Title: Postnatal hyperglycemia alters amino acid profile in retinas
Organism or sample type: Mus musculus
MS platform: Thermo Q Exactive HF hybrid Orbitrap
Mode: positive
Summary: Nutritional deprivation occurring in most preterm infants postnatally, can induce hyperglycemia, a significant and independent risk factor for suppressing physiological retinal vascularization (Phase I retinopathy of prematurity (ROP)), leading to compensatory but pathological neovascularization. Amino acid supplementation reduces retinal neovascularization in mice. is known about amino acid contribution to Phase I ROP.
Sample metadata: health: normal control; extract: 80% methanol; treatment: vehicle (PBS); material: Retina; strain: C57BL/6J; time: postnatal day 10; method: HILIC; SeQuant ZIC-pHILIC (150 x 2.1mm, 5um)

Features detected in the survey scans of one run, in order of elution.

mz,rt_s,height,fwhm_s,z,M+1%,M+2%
114.0609,717,8.6e4,10,-,-,-
249.0955,717,7.9e4,12,-,-,-
317.1104,717,7.3e4,7,-,-,-
254.0446,717,6.6e4,10,-,-,-
144.0655,719,3.5e5,14,-,-,-
259.0590,719,1.7e5,12,-,-,-
148.0037,719,9.8e4,10,-,-,-
264.0542,719,9.8e4,10,-,-,-
436.0744,719,9.6e4,10,-,-,-
92.0470,719,8.2e4,21,-,-,-
611.1029,719,5.6e4,10,-,-,-
134.0165,721,3.4e5,10,-,-,-
306.0581,721,3.2e5,10,-,-,-
140.0106,721,2.4e5,28,-,-,-
175.0715,721,2.1e5,12,-,-,-
157.0607,721,1.3e5,16,-,-,-
111.0557,721,9.3e4,40,-,-,-
340.0277,721,8.9e4,10,-,-,-
414.0921,721,7.8e4,10,-,-,-
301.1865,721,5.9e4,10,-,-,-
595.7224,721,5.1e4,10,-,-,-
117.0662,722,4.5e5,13,-,-,-
364.0635,722,3.0e5,10,-,-,-
266.1231,722,2.7e5,16,-,-,-
195.0027,722,1.9e5,10,-,-,-
310.1128,722,1.7e5,11,-,-,-
248.0526,722,1.7e5,13,-,-,-
271.1033,722,1.6e5,15,-,-,-
231.0260,722,1.4e5,12,-,-,-
156.0267,722,1.3e5,13,-,-,-
325.1193,722,1.3e5,20,-,-,-
301.1267,722,1.2e5,13,-,-,-
210.0871,722,1.1e5,11,-,-,-
330.0725,722,1.1e5,14,-,-,-
375.1983,722,1.1e5,15,-,-,-
446.0821,722,1.0e5,10,-,-,-
267.0820,722,9.6e4,7,-,-,-
77.0370,722,8.7e4,9,-,-,-
450.0183,722,8.4e4,15,-,-,-
172.0715,722,8.1e4,13,-,-,-
178.0088,722,7.4e4,11,-,-,-
163.0712,722,7.2e4,12,-,-,-
288.1187,722,6.1e4,22,-,-,-
239.0481,722,5.7e4,10,-,-,-
643.0926,722,4.6e4,10,-,-,-
79.0437,723,3.4e5,13,-,-,-
134.0734,723,2.4e5,13,-,-,-
253.0079,723,2.0e5,11,-,-,-
302.0631,723,1.1e5,24,-,-,-
228.1107,723,1.0e5,13,-,-,-
156.1116,723,9.2e4,17,-,-,-
190.0474,723,8.2e4,10,-,-,-
147.1086,723,6.0e4,24,-,-,-
468.0642,723,6.0e4,12,-,-,-
323.1445,723,5.8e4,15,-,-,-
119.0583,723,5.7e4,13,-,-,-
475.1606,723,5.5e4,7,-,-,-
115.0393,723,3.8e4,12,-,-,-
320.0364,723,3.8e4,7,-,-,-
374.1288,723,3.7e4,6,-,-,-
76.0518,724,3.4e5,11,-,-,-
198.0524,724,2.3e5,13,-,-,-
431.1189,724,2.3e5,10,-,-,-
335.0635,724,5.4e4,8,-,-,-
132.0657,724,5.2e4,31,-,-,-
195.0051,724,3.8e4,12,-,-,-
336.0686,726,1.2e5,10,-,-,-
118.0794,726,1.2e5,19,-,-,-
95.0610,726,1.1e5,58,-,-,-
328.1246,726,9.8e4,12,-,-,-
118.0381,726,8.1e4,13,-,-,-
427.1512,726,7.0e4,9,-,-,-
178.0090,726,6.8e4,4,-,-,-
216.0058,726,6.6e4,10,-,-,-
453.1009,726,6.5e4,7,-,-,-
116.0111,726,5.8e4,12,-,-,-
147.0441,726,5.8e4,29,-,-,-
278.0632,726,5.8e4,10,-,-,-
101.0715,726,5.7e4,26,-,-,-
212.0388,726,5.0e4,11,-,-,-
249.1077,726,4.3e4,13,-,-,-
231.0643,726,4.2e4,16,-,-,-
643.8183,726,4.0e4,13,-,-,-
263.0734,727,3.3e5,15,1,10,-
158.1539,727,1.9e5,28,-,-,-
246.0792,727,8.9e4,23,-,-,-
157.0738,727,7.5e4,21,-,-,-
130.9666,727,6.0e4,28,-,-,-
219.0972,727,5.7e4,9,-,-,-
198.1234,727,5.0e4,18,-,-,-
683.1204,727,4.4e4,16,-,-,-
213.0942,727,4.4e4,20,-,-,-
741.1258,727,4.0e4,15,-,-,-
309.1288,729,1.6e5,17,-,-,-
345.1401,729,8.0e4,12,-,-,-
428.1791,729,7.3e4,13,-,-,-
427.0984,729,7.0e4,9,-,-,-
346.1341,729,4.3e4,10,-,-,-
823.1443,729,4.1e4,9,-,-,-
160.0796,730,2.9e5,7,-,-,-
106.0308,730,2.0e5,15,-,-,-
106.0703,730,2.0e5,9,-,-,-
187.0185,730,1.5e5,13,-,-,-
342.0693,730,1.3e5,12,-,-,-
276.2031,730,1.2e5,10,-,-,-
459.1849,730,1.0e5,15,-,-,-
230.0954,730,8.6e4,31,-,-,-
198.0351,730,7.6e4,16,-,-,-
97.0289,730,7.0e4,16,-,-,-
430.0856,730,6.9e4,13,-,-,-
284.0524,730,5.8e4,18,-,-,-
132.1046,730,5.8e4,37,-,-,-
306.0928,730,5.2e4,20,-,-,-
249.0632,730,5.0e4,17,-,-,-
298.1007,732,3.7e5,17,1,12,-
318.1769,732,3.0e5,15,1,14,-
245.5623,732,2.3e5,13,2,17,-
258.1180,732,2.2e5,16,-,-,-
378.0710,732,2.2e5,13,-,-,-
136.0619,732,1.8e5,42,-,-,-
150.0341,732,1.7e5,15,-,-,-
277.1158,732,1.5e5,14,-,-,-
713.1318,732,9.4e4,13,1,29,-
395.1089,732,9.0e4,13,-,-,-
159.1125,732,8.5e4,8,-,-,-
259.0921,732,8.0e4,13,-,-,-
193.0319,732,7.5e4,13,-,-,-
252.1075,732,7.5e4,15,-,-,-
431.0726,732,6.7e4,13,-,-,-
359.1687,732,6.2e4,13,-,-,-
405.0093,732,5.0e4,11,-,-,-
107.0473,732,5.0e4,15,-,-,-
264.0395,732,4.7e4,14,-,-,-
150.0137,732,4.2e4,13,-,-,-
100.0221,733,2.4e5,17,-,-,-
609.0930,733,2.1e5,15,-,-,-
275.0523,733,1.6e5,15,-,-,-
138.0550,733,1.2e5,14,-,-,-
168.0655,733,6.4e4,14,-,-,-
487.1548,733,6.1e4,9,-,-,-
290.0198,733,5.7e4,13,-,-,-
360.0604,733,5.7e4,14,-,-,-
347.0249,733,5.4e4,20,-,-,-
423.0765,733,4.1e4,22,-,-,-
164.0553,733,4.1e4,15,-,-,-
213.0868,733,3.9e4,13,-,-,-
176.2298,733,3.8e4,12,-,-,-
234.0248,735,1.5e5,15,-,-,-
422.0358,735,9.1e4,17,-,-,-
200.1025,735,9.1e4,14,-,-,-
190.1072,735,8.2e4,136,-,-,-
237.0901,735,4.2e4,14,-,-,-
164.0912,735,3.7e4,20,-,-,-
177.1001,736,2.1e5,17,-,-,-
239.1388,736,1.4e5,731,-,-,-
70.0659,736,1.2e5,14,-,-,-
511.0967,736,1.1e5,17,-,-,-
114.0553,736,1.0e5,15,-,-,-
491.1198,736,8.7e4,14,-,-,-
230.1399,736,8.2e4,352,-,-,-
133.0972,736,8.1e4,13,-,-,-
116.0710,738,3.7e5,19,-,-,-
630.0712,738,2.0e5,18,1,24,-
276.0355,738,1.8e5,14,-,-,-
191.9841,738,1.3e5,18,-,-,-
626.1193,738,1.1e5,15,1,31,-
432.2200,738,1.0e5,14,-,-,-
115.0870,738,8.5e4,14,-,-,-
351.1984,738,6.5e4,11,-,-,-
610.0937,738,6.1e4,14,-,-,-
216.6136,738,5.9e4,8,-,-,-
216.0142,738,5.4e4,11,-,-,-
197.0427,738,5.2e4,15,-,-,-
142.0499,738,4.6e4,14,-,-,-
112.0873,738,4.3e4,49,-,-,-
160.0735,738,4.3e4,12,-,-,-
482.1978,738,4.1e4,10,-,-,-
214.0141,739,1.7e5,19,-,-,-
305.1452,739,1.1e5,13,-,-,-
188.0552,739,7.3e4,14,-,-,-
319.1194,739,6.6e4,19,-,-,-
125.0712,739,5.9e4,156,-,-,-
180.1593,739,4.1e4,141,-,-,-
123.0406,740,5.1e4,36,-,-,-
615.1552,742,3.8e5,13,1,22,-
324.0588,742,2.8e5,13,1,12,-
292.1023,742,7.0e4,12,-,-,-
227.0636,742,6.6e4,27,-,-,-
274.0920,742,6.2e4,13,-,-,-
652.0540,742,6.1e4,12,-,-,-
198.0847,743,4.0e5,16,1,6,-
336.1399,743,3.1e5,13,1,14,-
360.1497,743,1.9e5,20,-,-,-
260.0527,743,1.9e5,12,-,-,-
180.0445,743,1.4e5,43,-,-,-
250.0932,743,1.3e5,20,1,14,-
212.1492,743,1.2e5,6,-,-,-
137.0459,743,1.1e5,163,-,-,-
212.1517,743,8.8e4,19,-,-,-
239.0312,743,8.2e4,12,-,-,-
